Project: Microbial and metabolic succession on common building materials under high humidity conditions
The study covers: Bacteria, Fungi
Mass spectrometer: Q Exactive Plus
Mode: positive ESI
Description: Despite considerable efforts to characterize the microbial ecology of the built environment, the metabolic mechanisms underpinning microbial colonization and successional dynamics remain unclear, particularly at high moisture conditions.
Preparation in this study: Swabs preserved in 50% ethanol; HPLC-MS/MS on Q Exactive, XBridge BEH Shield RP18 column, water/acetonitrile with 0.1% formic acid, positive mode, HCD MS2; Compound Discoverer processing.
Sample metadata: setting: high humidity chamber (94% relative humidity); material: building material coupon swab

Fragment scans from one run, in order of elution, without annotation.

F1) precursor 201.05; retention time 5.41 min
54.958:10
57.072:11
67.055:11
69.072:14
72.881:13
73.051:11
99.945:13
108.046:21
114.950:14
159.949:14
175.035:100

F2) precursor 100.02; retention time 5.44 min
51.962:9
55.056:100
56.966:38
59.051:20
71.051:15
81.071:50
83.051:51
83.087:42
95.015:9

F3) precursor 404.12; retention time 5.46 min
70.038:3
89.975:5
97.030:8
113.878:5
149.047:100
150.047:29
151.026:42
151.044:20
152.026:5
153.023:5
167.058:6
167.086:4
169.038:5
193.056:5
360.243:29
361.241:29

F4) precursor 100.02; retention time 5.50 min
53.040:6
55.056:100
56.044:6
56.966:53
58.067:7
59.051:15
69.035:16
71.051:15
79.056:9
81.072:50
83.051:33
83.087:55
89.976:9

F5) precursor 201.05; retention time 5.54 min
54.067:12
55.056:16
84.962:22
88.077:24
89.976:21
102.093:23
105.974:15
111.143:18
130.126:16
130.969:14
137.966:21
175.035:100
178.081:18

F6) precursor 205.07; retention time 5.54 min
57.071:26
72.882:6
81.018:5
89.979:5
91.990:5
121.031:20
149.025:100

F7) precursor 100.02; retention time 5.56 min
55.056:100
56.966:55
59.051:14
69.035:11
71.051:13
72.881:7
79.056:9
81.071:46
83.051:39
83.087:56

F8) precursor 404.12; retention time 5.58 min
72.879:4
89.977:6
96.963:4
97.030:10
103.860:4
113.875:7
149.047:100
150.046:33
151.026:45
151.044:19
152.027:6
153.022:4
167.057:12
173.092:6
260.713:5
360.242:22
361.243:38
362.238:9

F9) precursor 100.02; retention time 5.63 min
55.056:100
56.967:71
59.051:10
69.035:9
71.051:14
79.056:12
81.071:49
83.051:47
83.087:73
89.974:9

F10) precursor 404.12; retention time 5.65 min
72.882:7
73.048:7
89.977:6
97.030:9
109.936:5
149.047:100
149.956:5
150.047:26
151.026:49
151.044:8
152.027:6
153.024:8
167.057:8
169.036:7
226.254:6
350.734:6
360.243:12
361.241:23

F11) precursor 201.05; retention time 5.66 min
81.005:19
84.961:24
88.077:48
145.127:23
175.036:100
183.188:26

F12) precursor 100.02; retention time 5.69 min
53.040:4
55.056:100
56.966:64
57.035:3
58.030:6
58.066:5
59.051:21
59.086:4
69.035:20
71.050:9
72.883:5
79.056:17
81.072:50
82.066:4
82.075:9
83.051:41
83.087:53
86.915:5

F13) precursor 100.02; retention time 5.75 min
55.056:100
56.966:41
58.067:11
59.051:16
71.051:10
81.072:47
83.051:32
83.087:56
89.977:11

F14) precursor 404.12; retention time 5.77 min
72.881:5
75.028:8
97.030:10
104.104:6
125.846:6
130.014:7
149.047:100
150.047:36
151.026:50
151.044:29
152.026:11
155.095:6
167.058:8
169.037:7
233.907:7
360.243:38
361.242:58
362.244:30

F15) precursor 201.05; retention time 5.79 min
71.077:18
88.077:31
148.965:24
175.035:100

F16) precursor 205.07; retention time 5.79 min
56.966:2
57.071:16
60.046:4
65.040:4
74.029:2
85.030:2
87.046:3
88.035:2
113.879:3
121.030:14
149.025:100
150.029:4
205.071:2

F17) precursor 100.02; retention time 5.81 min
53.040:6
55.056:100
56.966:45
58.067:6
59.051:19
69.035:16
71.051:11
79.056:10
81.072:55
83.051:51
83.087:51
89.976:7

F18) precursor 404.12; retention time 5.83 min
54.918:5
56.008:4
97.030:8
99.061:6
113.879:7
149.047:100
150.047:14
151.026:57
151.043:12
153.023:6
169.037:11
187.132:6
360.243:27
361.245:15

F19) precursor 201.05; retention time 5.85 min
72.877:24
88.078:28
89.970:27
156.083:21
175.035:100

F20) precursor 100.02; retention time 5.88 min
50.965:7
55.056:100
56.966:59
59.051:10
69.035:15
69.878:9
72.881:12
79.056:12
80.901:9
81.072:49
83.051:48
83.087:51
83.979:8
89.979:10

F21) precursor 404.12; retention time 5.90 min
72.881:5
113.879:4
135.819:4
149.047:100
150.048:26
151.026:58
151.044:8
152.028:7
165.088:5
167.058:7
169.037:16
355.144:4
360.239:40
361.244:24
362.239:5

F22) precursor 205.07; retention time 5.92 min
57.071:16
63.026:3
63.052:2
63.984:2
65.040:7
72.939:4
85.030:3
121.030:11
149.025:100
150.029:6

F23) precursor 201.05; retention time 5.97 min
70.988:17
80.988:18
89.974:21
121.889:20
137.966:33
153.944:23
172.864:19
175.035:100
191.178:21

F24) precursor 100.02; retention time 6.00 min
51.026:9
55.056:100
56.966:49
58.067:11
59.051:38
69.035:12
79.056:10
81.071:67
82.075:11
83.051:46
83.087:61
84.110:8
87.902:11

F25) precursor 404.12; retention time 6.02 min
69.103:5
72.878:9
97.030:12
138.174:6
149.047:100
150.047:28
151.026:55
151.043:11
167.058:9
169.037:7
192.991:6
277.302:6
293.708:8
360.239:26
361.244:36
362.243:9

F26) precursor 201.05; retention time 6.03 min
57.071:14
75.028:11
81.072:16
88.077:13
89.979:15
108.047:13
137.966:14
175.035:100

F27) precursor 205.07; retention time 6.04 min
54.065:2
57.071:20
60.046:6
64.908:2
65.040:4
93.035:4
111.894:2
121.031:14
149.025:100
150.029:4

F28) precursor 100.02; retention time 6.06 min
53.040:4
55.056:100
56.966:81
58.030:6
58.067:11
59.051:30
67.099:4
69.035:20
70.879:4
71.051:20
73.066:4
79.056:10
81.072:57
82.075:6
83.051:51
83.087:72
89.976:4

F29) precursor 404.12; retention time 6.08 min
72.877:7
97.030:7
145.173:7
149.047:100
150.047:31
151.026:65
151.043:12
152.026:10
169.038:7
220.245:7
338.808:8
360.244:28
361.243:32

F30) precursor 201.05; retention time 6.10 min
74.062:16
81.072:13
88.077:12
89.974:18
96.939:13
108.046:17
113.876:17
137.967:17
159.947:12
175.034:100

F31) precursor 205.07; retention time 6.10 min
53.069:4
57.071:26
62.885:3
68.907:3
72.094:4
121.030:18
149.025:100
150.028:5

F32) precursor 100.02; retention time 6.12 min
50.998:5
55.056:100
56.966:48
58.030:4
58.066:9
58.943:4
59.051:13
69.035:13
71.051:9
79.056:12
81.072:67
83.051:59
83.087:58
89.975:6

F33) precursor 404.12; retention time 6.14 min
57.071:6
72.940:5
97.030:8
141.903:6
149.047:100
150.047:34
151.026:46
151.043:7
152.026:7
153.024:7
167.058:10
169.038:9
360.242:13
361.244:34
362.245:12

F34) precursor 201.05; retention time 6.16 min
55.056:7
57.071:13
67.056:6
69.071:13
72.877:7
74.061:11
81.072:7
88.077:36
91.056:7
101.952:7
102.093:15
108.047:19
114.950:10
117.960:6
130.968:9
131.061:8
137.966:12
175.034:100

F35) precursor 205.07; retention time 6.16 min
56.966:5
57.071:26
65.040:9
89.975:5
93.035:7
121.030:11
149.025:100
177.031:6

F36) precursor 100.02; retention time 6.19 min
55.056:100
56.966:33
59.051:16
72.880:17
81.071:25
83.051:30
83.087:72
84.903:13

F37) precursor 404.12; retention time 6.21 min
96.110:5
97.030:10
149.047:100
150.048:8
151.026:35
151.044:10
152.026:8
167.058:7
168.057:5
229.277:5
258.274:5
260.074:5
360.241:34
361.243:35
362.242:8

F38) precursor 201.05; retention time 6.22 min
54.057:33
76.964:36
80.963:40
113.874:58
168.079:49
175.035:100

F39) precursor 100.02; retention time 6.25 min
55.056:100
56.966:24
59.051:22
69.035:18
71.051:12
81.072:25
83.051:54
83.087:67
86.962:11

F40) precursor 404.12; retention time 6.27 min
89.979:5
97.030:12
137.834:5
139.956:5
149.047:100
150.047:28
151.026:56
151.043:12
152.027:11
167.056:6
202.958:5
345.909:6
360.242:22
361.244:32
362.246:9

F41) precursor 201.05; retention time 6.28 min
54.082:19
72.879:28
88.077:39
89.973:23
112.911:18
123.096:20
175.035:100

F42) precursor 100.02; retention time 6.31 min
55.056:100
56.966:47
59.051:14
69.035:9
71.051:8
72.879:8
81.071:37
83.051:44
83.087:47

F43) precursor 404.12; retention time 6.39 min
57.071:6
97.030:12
113.878:10
137.124:7
149.047:100
150.049:14
151.026:38
151.044:28
152.029:7
218.985:7
237.165:8
360.243:33
361.247:33
362.240:11
368.006:10

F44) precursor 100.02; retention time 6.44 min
55.056:100
56.966:65
58.067:9
59.051:19
69.035:13
70.012:7
71.051:13
72.881:10
81.072:64
83.051:65
83.087:59

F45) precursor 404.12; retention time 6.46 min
75.027:6
97.030:8
107.025:4
125.886:6
149.047:100
150.047:28
151.027:44
151.044:10
152.026:9
153.023:7
167.058:9
169.037:7
177.893:6
360.243:34
361.245:36

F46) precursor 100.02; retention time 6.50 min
55.056:100
56.966:53
59.051:17
69.035:13
71.051:13
79.056:14
81.072:34
83.051:42
83.087:60

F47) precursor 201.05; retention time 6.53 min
55.056:23
69.071:28
88.078:31
123.069:22
173.176:28
175.035:100
179.010:29

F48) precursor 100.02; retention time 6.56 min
55.056:100
56.966:69
59.051:14
69.035:17
71.051:17
81.071:65
83.051:29
83.087:62

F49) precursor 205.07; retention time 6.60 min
57.071:24
65.040:6
89.974:8
121.030:12
132.060:6
149.025:100
169.005:5
174.172:5
197.238:5

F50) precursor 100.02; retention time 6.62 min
53.040:10
54.967:4
55.056:100
56.966:71
57.035:6
58.030:6
59.051:29
69.035:29
71.051:13
73.891:4
79.056:12
80.976:5
81.072:55
82.075:7
83.051:53
83.087:59
89.973:6

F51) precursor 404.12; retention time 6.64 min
63.037:4
72.881:6
73.057:4
97.030:9
133.876:5
149.047:100
150.047:21
151.026:61
151.044:13
152.026:6
167.058:10
169.037:12
255.316:6
360.243:33
361.245:42
362.238:12

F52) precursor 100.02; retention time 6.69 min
55.056:100
56.966:28
59.051:11
69.035:18
79.056:19
81.072:51
83.051:27
83.087:76

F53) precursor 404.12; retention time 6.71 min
86.915:6
97.030:12
149.047:100
150.047:27
151.026:43
151.044:27
152.027:8
167.058:7
192.185:6
360.242:30
361.244:49
362.242:9
367.352:8

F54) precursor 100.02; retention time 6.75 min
53.040:6
55.019:4
55.056:100
56.966:54
57.035:4
58.030:11
58.067:17
59.051:25
68.949:2
69.035:24
71.051:22
73.066:3
79.056:24
81.072:69
82.075:6
83.051:61
83.087:75

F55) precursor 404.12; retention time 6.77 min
72.882:4
89.975:7
97.030:7
149.047:100
150.047:30
151.026:47
151.043:11
153.023:8
167.057:5
169.037:8
202.905:5
218.901:5
241.305:6
360.242:23
361.244:13
362.240:7

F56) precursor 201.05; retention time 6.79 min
57.071:21
72.882:19
75.923:15
80.941:16
88.077:100
102.093:21
108.047:21
113.878:23
136.061:20
174.995:23
175.035:39

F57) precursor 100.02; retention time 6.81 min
53.040:6
55.056:100
56.003:3
56.966:35
58.030:4
58.067:8
59.051:24
69.035:21
71.051:17
73.030:4
79.056:7
81.072:45
82.075:6
82.930:3
83.051:44
83.087:50
86.993:3
89.977:3

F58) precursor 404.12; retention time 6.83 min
56.966:5
89.977:7
97.030:8
113.875:8
131.044:6
145.962:6
149.047:100
150.047:38
151.026:58
151.044:8
152.026:7
153.023:7
167.058:12
169.037:6
225.215:6
238.131:6
360.242:25
361.244:30

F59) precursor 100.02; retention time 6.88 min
53.040:3
55.056:100
56.966:55
58.067:6
59.051:18
69.035:22
71.051:9
72.882:5
73.066:5
79.056:8
81.072:53
82.075:6
83.051:55
83.087:56
89.979:4
92.953:4

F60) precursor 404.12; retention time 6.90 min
72.879:6
80.877:6
89.977:6
97.030:25
149.047:100
150.047:13
151.026:48
152.027:9
161.157:7
167.058:11
169.038:7
217.968:7
315.768:7
360.239:12
361.243:31

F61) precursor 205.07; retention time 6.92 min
56.966:3
57.072:23
58.946:2
65.040:4
85.030:3
121.030:13
126.034:3
141.119:3
149.025:100
150.029:4
157.812:3
189.023:3

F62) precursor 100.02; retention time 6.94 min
52.049:10
53.040:18
55.056:100
56.966:18
58.030:12
58.067:12
59.051:14
61.075:10
68.944:10
69.035:15
71.050:10
72.881:17
81.071:60
83.051:67
83.087:57
89.976:23

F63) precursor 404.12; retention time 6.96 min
89.977:8
97.030:18
149.047:100
150.036:5
150.046:38
151.026:45
151.044:10
152.027:6
167.059:10
168.058:7
360.243:12
361.245:27
367.343:6

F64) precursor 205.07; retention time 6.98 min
55.936:2
57.072:18
61.023:2
65.040:5
72.939:2
85.030:4
121.030:14
132.960:3
149.025:100
150.029:4

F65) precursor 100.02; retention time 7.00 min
53.040:6
55.056:100
56.966:45
58.067:10
59.051:13
69.035:10
71.051:14
72.881:9
79.056:9
81.072:42
82.075:8
83.051:64
83.087:65

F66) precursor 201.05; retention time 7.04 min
55.055:7
56.999:5
57.071:12
67.056:10
69.071:10
88.077:30
102.093:7
108.046:16
109.103:6
113.872:7
120.114:8
120.156:8
130.967:9
137.965:9
159.948:9
175.035:100

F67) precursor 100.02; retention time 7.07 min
55.056:100
56.007:15
56.025:12
56.966:28
59.050:15
72.879:12
81.072:52
83.051:17
83.087:65
83.994:13
88.117:13

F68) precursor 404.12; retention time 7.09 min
72.880:4
75.028:4
97.030:8
113.873:4
135.135:4
149.047:100
150.047:25
151.026:60
151.044:17
152.027:21
153.023:6
167.058:7
169.037:7
175.858:4
239.003:4
360.243:23
361.244:23
362.238:4

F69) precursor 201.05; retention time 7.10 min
57.072:15
67.055:14
72.876:16
72.938:15
83.925:16
88.077:25
89.974:15
102.093:24
108.046:27
113.871:19
113.966:18
137.966:38
175.035:100

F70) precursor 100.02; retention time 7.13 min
54.045:5
55.056:100
56.966:53
58.030:9
58.067:13
59.051:30
59.062:5
69.035:21
71.051:23
72.880:7
79.056:9
81.071:36
82.075:8
83.051:40
83.087:65
96.005:5

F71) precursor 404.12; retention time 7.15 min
57.071:4
89.973:7
97.030:28
113.871:8
149.047:100
150.047:28
151.026:47
151.044:18
153.023:7
167.057:8
183.025:6
360.241:21
361.244:12
362.243:7

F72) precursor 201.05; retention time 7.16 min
55.056:19
57.071:16
69.071:18
72.881:20
74.061:18
81.013:19
88.078:35
88.947:16
96.939:21
102.093:26
102.138:15
111.048:14
116.062:16
137.965:27
155.107:19
175.035:100

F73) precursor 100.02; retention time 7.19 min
55.056:100
56.966:44
58.030:11
58.066:10
59.051:18
69.035:18
79.056:9
81.071:47
83.051:54
83.087:50

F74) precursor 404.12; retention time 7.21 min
72.881:5
73.048:4
89.978:4
97.030:25
138.181:5
140.169:5
149.047:100
150.048:20
151.026:53
151.045:8
152.027:9
153.023:7
167.058:7
169.038:5
360.242:20
361.246:18
